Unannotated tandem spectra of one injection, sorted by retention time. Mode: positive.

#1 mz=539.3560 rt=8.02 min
<m_z>341.053 397.153 427.083 451.095 478.165 479.212 480.153 481.203 492.020 493.981 520.238 521.187 522.271 523.288</m_z>
<rel_int>20 26 29 19 39 40 29 21 21 22 82 71 57 100</rel_int>

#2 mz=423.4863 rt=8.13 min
<m_z>195.031 196.101 243.084 251.060 252.043 281.176 307.065 324.353 363.199 388.155 404.090 405.272 406.192 407.230</m_z>
<rel_int>60 10 10 100 20 17 11 28 11 14 13 68 25 16</rel_int>

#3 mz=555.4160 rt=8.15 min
<m_z>243.105 329.896 434.131 494.036 496.138 503.909 510.166 511.230 519.178 536.058 536.299 537.236 538.180 539.125</m_z>
<rel_int>34 88 43 44 47 28 34 36 51 52 31 100 94 64</rel_int>

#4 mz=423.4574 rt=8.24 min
<m_z>161.084 195.007 223.088 224.116 243.087 251.177 277.164 283.898 295.109 351.073 352.028 369.141 371.116 377.271</m_z>
<rel_int>21 19 24 17 20 31 37 26 100 89 17 93 16 18</rel_int>

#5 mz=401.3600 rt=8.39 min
<m_z>111.107 201.091 202.032 213.096 255.117 291.068 311.047 329.007 341.136 342.251 357.080 359.144 382.122 383.174</m_z>
<rel_int>9 100 23 9 9 11 17 18 9 14 12 22 10 22</rel_int>

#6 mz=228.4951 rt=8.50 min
<m_z>123.053 129.896 135.102 142.173 167.176 179.991 184.178 191.160 195.145 200.210 207.084 208.157 209.177 226.850</m_z>
<rel_int>5 6 15 7 4 20 15 100 25 6 14 26 74 20</rel_int>

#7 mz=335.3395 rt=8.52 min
<m_z>195.054 195.991 203.132 207.110 221.118 223.076 236.051 271.154 289.167 290.133 299.091 315.159 316.238 317.175</m_z>
<rel_int>11 10 17 30 11 20 13 11 55 11 9 14 29 100</rel_int>

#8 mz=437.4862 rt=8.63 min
<m_z>175.119 249.095 251.076 303.076 304.079 363.228 368.039 391.204 401.224 407.144 417.162 418.156 419.162 420.219</m_z>
<rel_int>3 4 4 100 17 3 3 3 4 11 12 6 10 6</rel_int>

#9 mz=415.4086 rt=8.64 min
<m_z>119.110 120.077 127.070 133.078 145.036 151.082 217.109 246.981 259.046 277.036 279.071 295.074 296.130 397.127</m_z>
<rel_int>100 8 6 18 3 4 2 7 7 11 7 31 2 16</rel_int>

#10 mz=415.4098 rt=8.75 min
<m_z>119.100 120.057 127.026 133.040 134.026 145.029 246.929 259.005 277.074 279.088 295.024 395.288 397.143 398.252</m_z>
<rel_int>100 9 8 17 4 4 3 4 9 5 30 2 14 2</rel_int>

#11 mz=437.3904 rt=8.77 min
<m_z>159.019 281.089 303.054 304.073 305.108 330.131 369.185 393.203 407.178 417.203 418.222 419.288 420.234 421.272</m_z>
<rel_int>12 16 100 16 10 11 10 11 13 21 27 31 17 14</rel_int>

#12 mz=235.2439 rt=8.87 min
<m_z>131.159 135.117 143.147 145.022 159.061 164.964 173.129 175.090 176.032 189.023 191.088 192.999 204.054 217.018</m_z>
<rel_int>30 13 8 10 56 19 34 22 14 78 78 42 12 100</rel_int>

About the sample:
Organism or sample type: Fungi
Mass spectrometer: amaZon X
Preparation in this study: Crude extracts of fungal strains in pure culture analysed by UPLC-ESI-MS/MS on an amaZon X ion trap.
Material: crude extract of pure fungal culture
Method: UPLC-ESI-MS/MS, amaZon X
Setting: root endosphere isolate
Study: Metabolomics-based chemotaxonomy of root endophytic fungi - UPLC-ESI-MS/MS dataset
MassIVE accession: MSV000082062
